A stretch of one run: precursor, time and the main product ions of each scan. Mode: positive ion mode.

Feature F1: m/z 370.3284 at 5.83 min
* (109.070,0.24)
* (179.101,0.27)
* (205.121,0.20)
* (215.099,0.37)
* (216.990,0.20)
* (231.015,0.22)
* (233.114,0.26)
* (233.881,0.24)
* (237.001,0.19)
* (247.079,0.19)
* (249.055,0.18)
* (253.034,0.22)
* (261.112,0.21)
* (268.262,0.62)
* (270.069,0.21)
* (271.111,0.20)
* (278.180,0.26)
* (281.211,0.18)
* (281.248,1.00)
* (282.249,0.42)
* (290.921,0.18)
* (305.178,0.21)
* (308.261,0.21)
* (317.085,0.19)
* (335.217,0.19)
* (335.308,0.20)
* (337.250,0.31)
* (339.306,0.20)
* (342.184,0.26)
* (351.187,0.22)
* (353.228,0.21)
* (355.173,0.31)
* (359.223,0.25)
* (368.155,0.28)
* (368.744,0.21)
* (370.333,0.98)

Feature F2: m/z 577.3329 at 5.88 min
* (109.058,0.23)
* (125.057,0.21)
* (163.133,0.22)
* (197.064,0.22)
* (205.123,0.24)
* (207.079,0.21)
* (233.126,0.39)
* (245.107,0.24)
* (257.133,0.25)
* (265.145,0.27)
* (275.122,0.23)
* (279.160,0.23)
* (311.260,0.25)
* (313.178,0.23)
* (319.227,0.24)
* (325.236,0.23)
* (337.100,0.22)
* (341.274,0.23)
* (351.709,0.23)
* (361.433,0.28)
* (373.254,0.25)
* (377.258,0.29)
* (397.338,0.28)
* (399.234,0.28)
* (423.134,0.22)
* (430.197,0.37)
* (469.170,0.22)
* (509.375,0.22)
* (530.292,0.22)
* (548.295,0.31)
* (557.332,0.31)
* (558.364,0.23)
* (568.919,0.25)
* (575.318,0.24)
* (575.450,0.23)
* (577.331,1.00)

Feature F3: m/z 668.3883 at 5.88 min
* (165.085,0.65)
* (171.101,0.61)
* (213.082,0.59)
* (243.178,0.63)
* (267.159,0.96)
* (276.213,0.63)
* (315.378,0.59)
* (319.155,0.73)
* (326.127,0.57)
* (331.200,0.61)
* (349.200,0.63)
* (354.250,0.65)
* (356.698,0.67)
* (357.142,0.96)
* (361.233,0.88)
* (366.071,0.59)
* (369.206,0.59)
* (398.204,0.69)
* (399.240,0.57)
* (422.343,0.63)
* (423.326,0.78)
* (425.246,0.63)
* (463.275,0.75)
* (484.301,0.59)
* (496.300,0.57)
* (498.316,0.57)
* (503.719,0.59)
* (511.317,0.65)
* (537.244,0.63)
* (539.342,0.59)
* (568.734,0.65)
* (597.397,0.78)
* (650.187,0.65)
* (665.442,0.76)
* (666.337,0.69)
* (666.376,1.00)

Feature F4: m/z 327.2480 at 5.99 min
* (85.102,0.08)
* (95.086,0.06)
* (99.081,0.05)
* (113.098,0.06)
* (125.940,0.05)
* (139.116,0.06)
* (142.087,0.08)
* (157.101,0.07)
* (160.120,0.07)
* (183.134,0.06)
* (195.103,0.05)
* (200.850,0.05)
* (207.142,0.07)
* (215.134,0.04)
* (217.069,0.09)
* (227.165,0.08)
* (231.060,0.08)
* (233.232,0.09)
* (234.219,0.06)
* (235.091,0.04)
* (248.090,0.05)
* (253.147,0.06)
* (259.136,0.05)
* (262.223,0.07)
* (263.201,0.04)
* (267.251,0.04)
* (281.213,0.08)
* (291.229,0.04)
* (296.229,0.07)
* (310.309,0.14)
* (325.200,0.06)
* (325.234,0.06)
* (327.248,1.00)

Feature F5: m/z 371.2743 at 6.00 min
* (107.086,0.18)
* (123.118,0.14)
* (137.097,0.20)
* (141.056,0.16)
* (149.045,0.14)
* (155.083,0.17)
* (161.128,0.15)
* (195.153,0.17)
* (197.117,0.14)
* (214.043,0.21)
* (240.193,0.17)
* (241.123,0.15)
* (245.070,0.15)
* (253.138,0.13)
* (257.146,0.13)
* (268.256,0.29)
* (269.261,0.21)
* (270.212,0.20)
* (276.077,0.13)
* (277.087,0.14)
* (279.143,0.16)
* (307.188,0.14)
* (312.153,0.16)
* (319.290,0.15)
* (319.700,0.18)
* (335.227,0.15)
* (337.210,0.15)
* (350.175,0.16)
* (352.269,0.14)
* (353.171,0.20)
* (353.204,0.16)
* (353.298,0.15)
* (355.694,0.16)
* (360.328,0.22)
* (364.191,0.18)
* (371.279,1.00)

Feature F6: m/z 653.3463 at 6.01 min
* (109.099,0.08)
* (159.117,0.06)
* (187.142,0.06)
* (211.095,0.06)
* (227.126,0.08)
* (233.092,0.09)
* (245.141,0.06)
* (253.088,0.07)
* (257.111,0.06)
* (259.107,0.06)
* (273.155,0.06)
* (275.105,0.06)
* (283.165,0.06)
* (303.149,0.06)
* (309.222,0.08)
* (315.197,0.06)
* (327.149,0.07)
* (337.103,0.11)
* (337.238,0.06)
* (377.134,0.06)
* (426.248,0.06)
* (437.216,0.08)
* (444.271,0.06)
* (447.290,0.08)
* (449.305,0.06)
* (451.322,0.10)
* (465.246,0.22)
* (465.343,0.07)
* (466.250,0.08)
* (469.317,0.06)
* (530.365,0.07)
* (547.251,0.06)
* (648.705,0.06)
* (650.333,0.08)
* (651.375,0.13)
* (653.350,1.00)

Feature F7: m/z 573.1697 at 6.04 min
* (81.071,0.06)
* (86.094,0.06)
* (125.095,0.05)
* (143.114,0.06)
* (155.076,0.07)
* (161.085,0.05)
* (175.123,0.07)
* (222.082,0.05)
* (233.075,0.11)
* (233.108,0.05)
* (255.167,0.07)
* (275.205,0.05)
* (283.137,0.05)
* (284.150,0.05)
* (295.226,0.05)
* (309.212,0.05)
* (319.237,0.06)
* (321.212,0.06)
* (331.189,0.05)
* (365.086,0.05)
* (365.133,0.33)
* (365.286,0.06)
* (366.141,0.06)
* (378.191,0.06)
* (383.180,0.05)
* (383.211,0.05)
* (387.269,0.06)
* (395.166,0.05)
* (429.206,0.06)
* (447.231,0.05)
* (477.291,0.06)
* (542.236,0.06)
* (555.411,0.05)
* (571.341,0.05)
* (571.357,0.07)
* (573.173,1.00)

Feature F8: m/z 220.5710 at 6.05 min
* (90.978,0.13)
* (105.034,1.00)
* (105.051,0.16)
* (106.030,0.11)
* (114.063,0.18)
* (133.017,0.06)
* (160.971,0.13)
* (160.991,0.14)
* (161.087,0.13)
* (163.077,0.09)
* (163.994,0.15)
* (179.001,0.19)
* (188.053,0.09)
* (189.026,0.06)
* (197.009,0.76)
* (200.069,0.05)
* (200.986,0.09)
* (201.130,0.16)
* (209.066,0.30)
* (214.880,0.08)
* (214.976,0.07)
* (215.020,0.48)
* (215.131,0.08)
* (215.180,0.05)

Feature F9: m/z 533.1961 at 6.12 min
* (105.035,0.23)
* (145.087,0.09)
* (163.058,0.13)
* (163.076,0.50)
* (164.080,0.23)
* (195.084,0.09)
* (197.013,0.16)
* (210.015,0.08)
* (215.023,0.08)
* (240.102,0.13)
* (249.105,0.11)
* (251.092,0.11)
* (267.213,0.09)
* (280.236,0.09)
* (294.133,0.09)
* (301.108,0.17)
* (302.110,0.11)
* (310.110,0.11)
* (319.078,0.09)
* (320.103,0.09)
* (333.215,0.10)
* (343.261,0.12)
* (362.128,1.00)
* (363.106,0.13)
* (363.135,0.21)
* (364.129,0.12)
* (364.203,0.09)
* (381.327,0.09)
* (386.231,0.09)
* (399.114,0.21)
* (409.273,0.13)
* (503.134,0.30)
* (504.146,0.14)
* (521.148,0.12)
* (531.356,0.09)
* (531.422,0.09)

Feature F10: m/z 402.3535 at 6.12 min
* (105.031,0.14)
* (106.036,0.09)
* (125.091,0.13)
* (147.036,0.07)
* (155.138,0.07)
* (160.921,0.08)
* (163.076,0.56)
* (164.081,0.10)
* (166.051,0.13)
* (187.137,0.11)
* (195.095,0.09)
* (245.058,0.14)
* (249.067,0.13)
* (255.208,0.08)
* (256.221,0.10)
* (261.186,0.06)
* (283.263,0.70)
* (284.267,0.33)
* (285.125,0.07)
* (285.263,0.07)
* (295.193,0.15)
* (297.301,0.15)
* (301.114,0.11)
* (303.278,0.08)
* (305.195,0.06)
* (319.284,0.13)
* (339.207,0.09)
* (341.334,0.09)
* (343.170,0.12)
* (346.215,0.07)
* (386.157,0.09)
* (387.140,0.07)
* (400.182,0.09)
* (400.247,0.12)
* (400.339,0.25)
* (402.357,1.00)

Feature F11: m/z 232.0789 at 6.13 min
* (105.013,0.27)
* (105.033,1.00)
* (106.035,0.24)
* (107.039,0.24)
* (132.111,0.27)
* (160.990,0.34)
* (160.997,0.21)
* (163.074,0.23)
* (164.084,0.15)
* (179.004,0.22)
* (180.005,0.21)
* (196.986,0.27)
* (197.009,0.44)
* (198.010,0.14)
* (200.058,0.22)
* (202.020,0.15)
* (209.063,0.17)
* (209.237,0.06)
* (215.022,0.78)
* (215.105,0.13)
* (216.029,0.18)
* (217.026,0.17)
* (218.067,0.25)
* (219.142,0.28)
* (227.075,0.22)

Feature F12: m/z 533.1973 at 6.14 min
* (105.034,0.17)
* (149.147,0.08)
* (160.988,0.10)
* (163.076,0.10)
* (167.110,0.08)
* (197.005,0.10)
* (227.141,0.08)
* (233.074,0.08)
* (257.095,0.08)
* (269.137,0.13)
* (278.067,0.10)
* (281.093,0.09)
* (301.072,0.09)
* (301.108,0.08)
* (307.167,0.10)
* (329.180,0.10)
* (331.229,0.09)
* (334.160,0.10)
* (362.128,1.00)
* (363.136,0.16)
* (364.124,0.09)
* (381.095,0.20)
* (382.093,0.08)
* (399.102,0.20)
* (410.708,0.10)
* (417.227,0.09)
* (431.271,0.10)
* (453.227,0.08)
* (457.324,0.09)
* (503.067,0.08)
* (503.134,0.26)
* (504.132,0.09)
* (523.212,0.10)
* (531.329,0.12)
* (531.360,0.14)
* (533.190,0.10)

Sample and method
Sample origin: Homo sapiens
Mass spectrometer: maXis
Study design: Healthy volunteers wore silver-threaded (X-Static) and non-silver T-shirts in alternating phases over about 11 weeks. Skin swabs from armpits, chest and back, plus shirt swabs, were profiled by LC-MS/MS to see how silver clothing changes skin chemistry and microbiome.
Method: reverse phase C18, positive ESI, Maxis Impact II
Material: skin swab, lower back
Time: Week 4
Clinical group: healthy
Study: Lululemon clothes study
